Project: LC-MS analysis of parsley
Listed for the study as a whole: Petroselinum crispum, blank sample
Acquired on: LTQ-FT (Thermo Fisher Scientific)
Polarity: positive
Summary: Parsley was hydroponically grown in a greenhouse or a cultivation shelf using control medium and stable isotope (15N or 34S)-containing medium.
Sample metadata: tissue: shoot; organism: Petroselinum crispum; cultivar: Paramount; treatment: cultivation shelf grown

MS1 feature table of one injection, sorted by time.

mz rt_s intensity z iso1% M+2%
517.8073 699 1.1e5 - - -
628.7796 699 1.1e5 - - -
796.7016 699 7.6e4 - - -
712.7408 699 7.3e4 - - -
603.7666 699 7.0e4 - - -
630.7778 699 6.9e4 - - -
349.8843 699 6.6e4 - - -
544.8183 699 6.5e4 - - -
302.9879 700 7.6e4 - - -
642.7955 701 1.5e5 - - -
558.8339 701 1.4e5 - - -
474.8723 701 1.0e5 - - -
1105.7732 701 5.6e4 - - -
963.5330 701 4.8e4 - - -
390.9109 703 1.4e5 - - -
222.9878 703 1.2e5 - - -
591.0383 705 1.3e5 - - -
490.9745 705 9.0e4 - - -
393.9816 705 7.5e4 - - -
565.1046 705 6.7e4 - - -
705.1849 705 6.4e4 - - -
369.0574 706 1.0e5 - - -
406.0543 706 6.8e4 - - -
185.0324 706 6.0e4 - - -
222.0285 706 5.3e4 - - -
185.0316 706 4.4e4 - - -
527.1488 708 8.0e4 - - -
368.0982 708 6.2e4 2 57 -
222.0293 708 6.0e4 - - -
813.2985 708 5.3e4 - - -
564.1450 708 4.9e4 - - -
293.1455 710 1.4e5 - - -
489.1927 710 1.1e5 - - -
614.3441 712 8.1e4 - - -
309.0582 712 5.6e4 - - -
1178.4294 712 4.1e4 - - -
651.2454 714 8.0e4 1 26 -
1070.3169 714 5.8e4 1 68 -
1179.4125 715 1.0e5 1 55 -
491.1794 715 5.1e4 1 32 -
148.0596 715 3.9e4 - - -
418.1552 717 9.4e4 - - -
614.2995 717 8.8e4 - - -
960.3030 719 6.2e4 1 28 -
295.1132 719 6.1e4 - - -
148.0605 719 5.4e4 - - -
726.2660 719 5.1e4 - - -
388.1446 719 4.8e4 - - -
921.4432 719 4.4e4 - - -
543.1318 721 1.3e5 - - -
258.1100 721 5.4e4 - - -
504.1555 721 5.0e4 - - -
148.0600 722 7.9e4 - - -
552.9059 722 7.3e4 - - -
691.1258 722 6.8e4 - - -
328.1234 722 5.4e4 - - -
502.6427 722 5.1e4 - - -
789.8534 722 4.2e4 - - -
614.3548 726 6.1e4 - - -
552.9180 726 5.4e4 - - -
622.2178 726 3.9e4 - - -
183.0855 727 6.3e4 - - -
564.2127 729 1.1e5 1 19 -
330.1392 729 9.8e4 - - -
455.1158 732 1.0e5 1 14 -
614.3098 734 1.1e5 - - -
691.0914 734 9.3e4 - - -
552.8807 734 9.2e4 - - -
345.1386 734 8.1e4 - - -
221.0419 736 1.4e5 - - -
552.8908 736 8.9e4 - - -
221.0411 736 7.5e4 - - -
614.3245 737 1.2e5 - - -
502.6280 737 6.3e4 - - -
493.1953 737 6.1e4 - - -
1382.1732 737 5.4e4 - - -
413.1052 737 5.2e4 - - -
1105.7516 737 5.1e4 - - -
394.9238 737 4.2e4 - - -
418.0764 737 4.0e4 - - -
614.3361 739 8.1e4 - - -
552.9052 739 7.5e4 - - -
502.6426 739 5.3e4 - - -
392.1245 739 4.6e4 - - -
281.0631 739 3.9e4 - - -
614.3148 740 9.8e4 - - -
362.1653 740 4.3e4 - - -
996.3616 740 3.9e4 1 59 -
502.6158 742 6.2e4 - - -
689.2704 744 1.3e5 1 23 -
691.1139 744 1.1e5 - - -
552.8972 744 1.0e5 - - -
723.1950 744 7.0e4 1 27 20
866.3340 744 6.7e4 1 44 -
789.8365 744 6.3e4 - - -
520.4644 744 4.6e4 - - -
1026.3712 744 4.5e4 1 57 -
921.4712 744 4.2e4 - - -
1156.3962 744 4.1e4 1 52 -
507.1917 745 1.0e5 1 12 -
667.2288 745 9.8e4 1 33 -
614.2992 745 7.1e4 - - -
552.8708 745 6.9e4 - - -
705.1845 745 4.3e4 - - -
669.2443 745 4.0e4 - - -
441.1001 745 3.9e4 - - -
505.1761 747 6.1e4 - - -
343.1233 747 5.0e4 - - -
657.2440 752 7.5e4 1 26 -
659.2597 753 6.8e4 1 23 -
1189.4333 755 1.4e5 1 44 21
353.0842 755 1.2e5 1 12 6
315.1284 755 5.1e4 1 13 -
614.3275 756 4.2e4 - - -
351.0686 762 7.4e4 - - -
693.1844 764 8.2e4 - - -
594.2599 764 4.0e4 - - -
783.2166 767 1.2e5 1 30 -
503.2080 767 9.2e4 1 16 -
1408.4325 767 7.2e4 - - -
774.3240 767 4.9e4 - - -
614.3186 769 1.0e5 - - -
523.1865 771 1.4e5 1 19 -
1189.4075 771 1.1e5 1 56 -
552.9104 771 6.4e4 - - -
1027.8569 771 5.2e4 - - -
1189.9089 771 4.8e4 2 125 -
1048.3035 771 4.0e4 1 36 -
1198.4133 772 1.2e5 2 110 -
1117.3870 772 1.0e5 1 64 -
1108.3808 772 9.0e4 1 50 -
1009.3444 772 7.4e4 1 51 -
1360.4656 772 4.2e4 - - -
1369.4715 774 1.4e5 1 68 -
614.3240 774 1.3e5 - - -
383.0773 774 1.1e5 1 16 -
691.1209 774 1.0e5 - - -
1369.9737 774 8.2e4 2 120 -
289.0916 774 8.1e4 - - -
381.0735 774 7.4e4 - - -
361.1337 774 6.9e4 - - -
1382.1737 774 6.0e4 - - -
829.2816 774 5.5e4 - - -
1279.4405 774 4.3e4 2 103 -
552.8948 776 1.1e5 - - -
1117.8884 776 6.8e4 1 32 -
1351.4601 776 4.6e4 - - -
460.7468 776 4.2e4 - - -
368.5982 776 4.0e4 - - -
388.1812 777 1.3e5 1 16 -
811.2715 777 9.9e4 1 41 -
502.6294 777 7.0e4 - - -
1116.4380 777 4.9e4 - - -
394.9244 777 4.3e4 - - -
973.3242 777 3.9e4 1 38 -
614.3351 779 1.2e5 - - -
552.9043 779 9.8e4 - - -
789.8553 779 5.9e4 - - -
848.2965 779 5.6e4 - - -
614.3509 779 4.6e4 - - -
394.9350 779 4.0e4 - - -
687.1743 780 9.4e4 - - -
668.2325 780 7.1e4 1 22 -
506.1794 780 5.8e4 - - -
921.4697 780 4.0e4 - - -
525.1215 782 1.3e5 1 30 -
363.0686 782 9.4e4 - - -
1108.8826 782 7.3e4 1 25 -
361.1338 782 5.2e4 - - -
684.2555 784 7.0e4 - - -
504.1920 784 5.8e4 - - -
1029.2904 784 5.1e4 - - -
1026.3718 784 4.1e4 - - -
522.2025 785 1.3e5 1 24 -
552.8860 785 1.1e5 - - -
490.1765 785 8.9e4 1 21 -
867.2374 785 8.5e4 - - -
789.8249 785 6.1e4 - - -
864.3191 785 5.1e4 - - -
394.9180 785 4.9e4 - - -
1217.8905 785 4.0e4 1 36 -
614.2950 787 6.8e4 - - -
552.8654 787 5.9e4 - - -
691.0804 787 5.7e4 - - -
502.6100 787 4.2e4 - - -
1047.3016 788 1.0e5 - - -
594.2601 788 9.1e4 1 28 -
1206.4338 788 4.3e4 1 51 -
614.3094 790 1.3e5 - - -
885.2483 790 1.1e5 - - -
691.0967 790 1.0e5 - - -
1227.3640 790 7.7e4 - - -
502.6198 790 7.3e4 - - -
1054.8180 790 5.7e4 - - -
552.8787 791 9.2e4 - - -
712.1977 793 1.1e5 2 56 -
883.2563 793 7.6e4 2 68 -
1386.4970 793 5.7e4 1 61 29
541.1411 793 5.4e4 2 33 -
783.2163 795 1.0e5 1 30 -
